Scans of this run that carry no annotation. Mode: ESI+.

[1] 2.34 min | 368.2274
#peak_mz	Relative
217.1068	999
114.0916	690
158.1174	453
123.0918	376
151.0865	361
239.0886	294
173.0809	233
155.0701	166
218.1103	143
348.1311	142

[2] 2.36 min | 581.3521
#peak_mz	Relative
158.1175	999
237.0867	652
114.0915	387
581.3542	310
193.0607	156
245.1855	91
159.1210	87
238.0898	83
193.0970	83
319.1648	82

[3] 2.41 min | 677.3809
#peak_mz	Relative
158.1174	999
114.0915	405
155.0701	339
677.3844	267
159.1209	91
433.2066	87
173.0806	74
217.1066	51
111.0442	45
156.0734	35

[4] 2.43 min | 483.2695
#peak_mz	Relative
167.0813	999
83.0860	207
149.0708	138
249.1593	114
168.0849	98
193.0968	31
121.0761	30
123.0917	23
250.1626	22

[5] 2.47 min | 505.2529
#peak_mz	Relative
239.0885	999
289.1516	235
240.0918	126
290.1550	43
158.1174	41
309.0404	41
145.0734	35

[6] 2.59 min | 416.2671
#peak_mz	Relative
103.0757	999
147.1014	593
135.0471	313
147.0471	226
353.1981	113
109.0318	97
179.0732	86
371.2086	86
235.0989	79
191.0733	63

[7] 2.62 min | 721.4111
#peak_mz	Relative
158.1174	999
114.0915	388
155.0701	291
721.4103	280
159.1209	86
173.0806	80
217.1067	54
111.0442	44
477.2323	41
389.1800	27

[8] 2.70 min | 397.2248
#peak_mz	Relative
103.0756	999
147.0470	221
95.0163	190
147.1013	109
109.0317	103
135.0471	87
104.0789	64
77.0059	62
191.0731	60
121.0316	42

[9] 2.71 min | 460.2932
#peak_mz	Relative
103.0757	999
147.1014	359
147.0471	208
191.0732	173
135.0472	144
179.0732	143
114.0916	107
397.2247	87
235.0992	85
460.2937	60

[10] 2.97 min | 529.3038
#peak_mz	Relative
103.0757	999
147.0471	479
95.0163	296
147.1014	160
191.0733	138
77.0059	85
121.0316	67
104.0790	60
165.0577	59
89.0601	58

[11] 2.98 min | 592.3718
#peak_mz	Relative
103.0757	999
147.1014	371
147.0471	368
191.0732	212
235.0993	109
95.0163	101
592.3721	96
165.0577	69
121.0317	62
104.0790	57

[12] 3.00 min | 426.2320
#peak_mz	Relative
217.1069	999
173.0808	314
155.0701	212
218.1104	137
111.0443	105
261.1329	100
323.1697	99
87.0446	62
199.0962	46
158.1174	46

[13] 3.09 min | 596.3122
#peak_mz	Relative
103.0757	999
197.0295	326
147.1015	249
211.0451	130
223.0487	116
147.0472	95
185.0294	94
171.0137	93
267.0713	71
191.0762	65

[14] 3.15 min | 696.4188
#peak_mz	Relative
103.0756	999
147.0470	426
147.1013	341
191.0731	215
95.0162	157
235.0992	96
89.0601	74
117.0911	66
165.0576	60
104.0789	54

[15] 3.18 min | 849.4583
#peak_mz	Relative
158.1174	999
114.0915	390
155.0701	282
849.4578	226
173.0807	132
159.1209	84
217.1067	76
111.0443	51
605.2800	30
156.0734	26

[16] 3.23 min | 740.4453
#peak_mz	Relative
103.0756	999
147.0470	426
147.1013	336
191.0732	215
95.0163	147
235.0991	93
89.0601	88
117.0910	75
165.0577	60
133.0859	53

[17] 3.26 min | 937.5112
#peak_mz	Relative
158.1174	999
114.0915	410
155.0701	312
937.5103	148
159.1209	83
173.0807	81
111.0443	53
217.1068	51
156.0735	25
115.0949	24

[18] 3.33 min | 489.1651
#peak_mz	Relative
251.0798	999
489.1643	911
273.0641	369
361.1164	349
163.0276	251
252.0832	105
291.0745	103
255.0534	72
362.1200	65
181.0381	54

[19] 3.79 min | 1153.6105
#peak_mz	Relative
158.1174	999
114.0915	414
155.0701	348
159.1208	78
173.0807	69
1153.6094	66
111.0442	57
217.1068	44
156.0734	25
83.0496	25

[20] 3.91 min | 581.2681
#peak_mz	Relative
155.0700	999
259.1073	753
193.0970	231
173.0806	224
111.0442	220
231.1123	219
581.2661	203
149.0707	165
217.1069	155
303.1333	141

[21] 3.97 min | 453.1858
#peak_mz	Relative
219.0761	999
155.0701	661
173.0807	350
217.1067	303
261.1328	203
111.0442	153
220.0794	140
237.0865	129
156.0734	110
435.2207	85

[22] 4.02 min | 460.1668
#peak_mz	Relative
244.0662	999
155.0700	249
245.0671	170
180.0427	170
289.0362	125
189.0480	111
249.0413	84
145.0219	73
178.9997	69
167.0350	62

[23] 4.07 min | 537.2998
#peak_mz	Relative
321.1985	999
158.1174	998
341.1490	702
114.0915	626
293.1672	607
321.7001	468
245.1855	388
123.0805	333
219.0760	251
342.1522	177

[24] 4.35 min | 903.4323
#peak_mz	Relative
155.0701	999
217.1068	391
173.0807	296
259.1074	285
193.0970	246
149.0709	209
433.2064	204
365.1702	179
111.0443	178
213.1020	118

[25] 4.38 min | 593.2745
#peak_mz	Relative
155.0701	999
99.0444	928
123.0917	534
217.1067	331
173.0807	267
149.0708	242
433.2062	209
111.0443	173
315.1432	124
261.1328	105

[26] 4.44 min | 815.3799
#peak_mz	Relative
155.0701	999
173.0807	538
217.1068	528
259.1073	409
193.0969	283
365.1702	257
433.2063	241
111.0443	218
149.0708	201
389.1801	111

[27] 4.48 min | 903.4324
#peak_mz	Relative
155.0701	999
217.1067	385
259.1073	322
173.0807	290
193.0969	224
433.2063	205
365.1701	185
111.0442	173
149.0708	164
261.1330	110

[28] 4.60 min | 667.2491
#peak_mz	Relative
667.2578	999
155.0701	297
217.1068	136
173.0807	127
219.0761	103
103.0757	77
111.0443	58
225.0426	57
433.2059	50
200.2371	48

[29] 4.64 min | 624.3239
#peak_mz	Relative
113.0599	999
155.0701	889
225.0426	543
217.1068	409
433.2063	384
103.0757	321
173.0807	283
111.0443	156
329.1589	142
261.1328	138

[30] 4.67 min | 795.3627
#peak_mz	Relative
155.0700	999
173.0806	595
217.1067	472
433.2062	237
111.0442	198
389.1799	155
156.0733	83
129.0546	69
259.1073	62
649.3057	57

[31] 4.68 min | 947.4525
#peak_mz	Relative
155.0701	999
175.0864	469
217.1068	445
173.0808	385
193.0970	271
219.0762	247
111.0443	218
433.2061	171
237.1231	126
261.1330	124

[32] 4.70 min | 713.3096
#peak_mz	Relative
155.0701	999
217.1067	479
219.0761	467
173.0807	322
433.2064	280
111.0443	228
225.0426	171
158.1174	146
103.0757	145
261.1328	120

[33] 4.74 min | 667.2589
#peak_mz	Relative
667.2577	999
155.0701	638
217.1067	316
173.0807	308
433.2061	169
111.0443	118
389.1797	60
103.0757	58
156.0734	54
261.1329	52

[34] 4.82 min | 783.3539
#peak_mz	Relative
155.0701	999
173.0807	570
111.0443	483
217.1068	467
259.1074	371
401.1799	319
617.2797	298
129.0546	241
185.0807	233
149.0708	209

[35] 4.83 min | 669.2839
#peak_mz	Relative
155.0701	999
219.0761	667
217.1068	460
173.0807	362
389.1801	192
111.0443	185
261.1329	143
156.0734	113
433.2064	107
669.2824	103

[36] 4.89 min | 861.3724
#peak_mz	Relative
155.0700	999
219.0760	458
149.0707	398
217.1067	397
259.1072	343
193.0969	327
173.0806	297
365.1699	277
111.0442	248
433.2058	167

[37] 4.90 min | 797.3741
#peak_mz	Relative
155.0700	999
259.1071	591
173.0806	234
217.1067	212
111.0442	210
231.1123	188
193.0968	182
303.1331	163
797.3682	122
149.0707	100

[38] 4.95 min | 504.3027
#peak_mz	Relative
103.0757	999
147.1014	250
207.0864	135
251.1125	94
181.0709	67
147.0470	65
104.0789	61
191.0730	45
159.1014	36
115.0755	33

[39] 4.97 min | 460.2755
#peak_mz	Relative
103.0757	999
147.1014	367
207.0865	200
181.0709	86
135.0471	66
147.0471	62
251.1126	61
104.0789	58
208.0872	39
109.0318	31

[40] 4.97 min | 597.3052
#peak_mz	Relative
597.3091	999
389.2139	19
155.0700	15
217.1069	9
173.0832	8
103.0767	7
111.0444	6
345.1878	6
193.1000	6

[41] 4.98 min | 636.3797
#peak_mz	Relative
103.0757	999
147.1014	269
147.0471	139
191.0731	62
104.0790	54
207.0865	50
251.1125	50
95.0163	47
89.0602	45
115.0755	41

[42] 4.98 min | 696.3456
#peak_mz	Relative
155.0701	999
649.3055	440
217.1067	347
173.0807	254
650.3088	194
111.0442	141
156.0734	128
83.0496	53
218.1102	51
129.0546	51

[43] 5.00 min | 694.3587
#peak_mz	Relative
155.0702	999
217.1068	290
173.0808	262
111.0443	196
649.3058	177
156.0735	135
83.0497	78
261.1330	51
433.2062	50
129.0546	45

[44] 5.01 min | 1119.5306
#peak_mz	Relative
155.0701	999
259.1074	321
217.1068	314
173.0807	272
111.0442	184
193.0970	180
433.2063	145
365.1702	141
149.0709	116
261.1328	86

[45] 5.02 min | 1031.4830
#peak_mz	Relative
155.0701	999
173.0807	366
217.1068	326
158.1174	309
259.1073	301
111.0442	214
193.0970	160
365.1701	142
114.0915	141
433.2062	141

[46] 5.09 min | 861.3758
#peak_mz	Relative
155.0701	999
219.0762	405
149.0708	348
217.1068	310
259.1074	298
193.0970	282
365.1701	270
173.0808	249
111.0443	220
433.2066	116

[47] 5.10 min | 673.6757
#peak_mz	Relative
155.0701	999
158.1174	424
173.0807	361
111.0442	343
217.1068	328
114.0915	281
129.0546	111
83.0496	110
208.1015	95
156.0734	94

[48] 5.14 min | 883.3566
#peak_mz	Relative
883.3564	999
155.0701	475
173.0807	184
217.1067	183
433.2058	91
111.0442	79
389.1801	47
156.0734	41
261.1328	37
649.3057	31

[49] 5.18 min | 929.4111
#peak_mz	Relative
155.0701	999
219.0761	423
217.1068	364
173.0807	281
111.0442	190
433.2062	158
156.0733	86
261.1328	72
83.0496	68
649.3057	61

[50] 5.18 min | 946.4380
#peak_mz	Relative
155.0700	999
219.0760	457
217.1067	386
173.0807	306
433.2061	205
111.0442	183
649.3053	96
156.0733	88
261.1327	84
281.1126	71

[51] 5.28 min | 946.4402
#peak_mz	Relative
155.0702	999
217.1068	392
219.0762	382
173.0808	283
433.2064	200
111.0443	177
649.3065	97
261.1334	92
156.0736	83
281.1130	75

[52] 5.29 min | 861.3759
#peak_mz	Relative
155.0701	999
219.0761	433
217.1068	411
149.0708	382
259.1073	360
173.0807	322
193.0969	288
365.1701	263
111.0442	228
433.2061	185

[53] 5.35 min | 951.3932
#peak_mz	Relative
951.3927	999
907.4050	21
155.0701	14
908.4007	11
473.1991	7
759.3431	7
777.3486	7
219.0788	6

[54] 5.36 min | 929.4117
#peak_mz	Relative
155.0700	999
219.0760	459
217.1067	375
173.0806	298
111.0442	194
433.2062	170
156.0733	86
261.1328	80
281.1125	67
325.1388	65

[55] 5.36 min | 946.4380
#peak_mz	Relative
155.0701	999
219.0761	482
217.1068	387
173.0807	295
111.0442	195
433.2063	194
261.1328	95
281.1126	87
649.3057	86
156.0733	84

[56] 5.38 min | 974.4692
#peak_mz	Relative
155.0701	999
219.0761	462
217.1068	448
173.0807	305
433.2062	238
111.0442	173
649.3058	118
261.1328	107
281.1127	104
156.0734	83

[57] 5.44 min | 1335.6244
#peak_mz	Relative
155.0701	999
259.1072	296
217.1067	282
173.0806	264
111.0442	159
193.0970	143
433.2061	131
365.1702	113
149.0708	89
261.1331	76

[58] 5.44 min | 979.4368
#peak_mz	Relative
155.0701	999
173.0807	633
217.1066	394
111.0442	389
401.1802	341
129.0546	166
185.0807	123
433.2063	122
389.1797	116
617.2783	108

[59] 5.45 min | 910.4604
#peak_mz	Relative
155.0701	999
173.0806	229
217.1067	218
865.4044	180
111.0442	158
156.0734	71
433.2060	69
83.0496	68
389.1800	49
127.0753	44

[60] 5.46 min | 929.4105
#peak_mz	Relative
155.0701	999
219.0762	429
217.1068	402
173.0807	299
111.0442	187
433.2064	185
156.0734	106
261.1330	87
649.3055	80
281.1126	75

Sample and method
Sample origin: Homo sapiens
Mass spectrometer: Q Exactive
Study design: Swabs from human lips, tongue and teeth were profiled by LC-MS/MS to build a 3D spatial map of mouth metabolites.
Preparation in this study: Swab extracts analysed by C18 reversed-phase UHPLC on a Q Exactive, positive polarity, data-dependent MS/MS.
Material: mouth swab
Method: C18 RP-UHPLC, Q Exactive, positive mode
Data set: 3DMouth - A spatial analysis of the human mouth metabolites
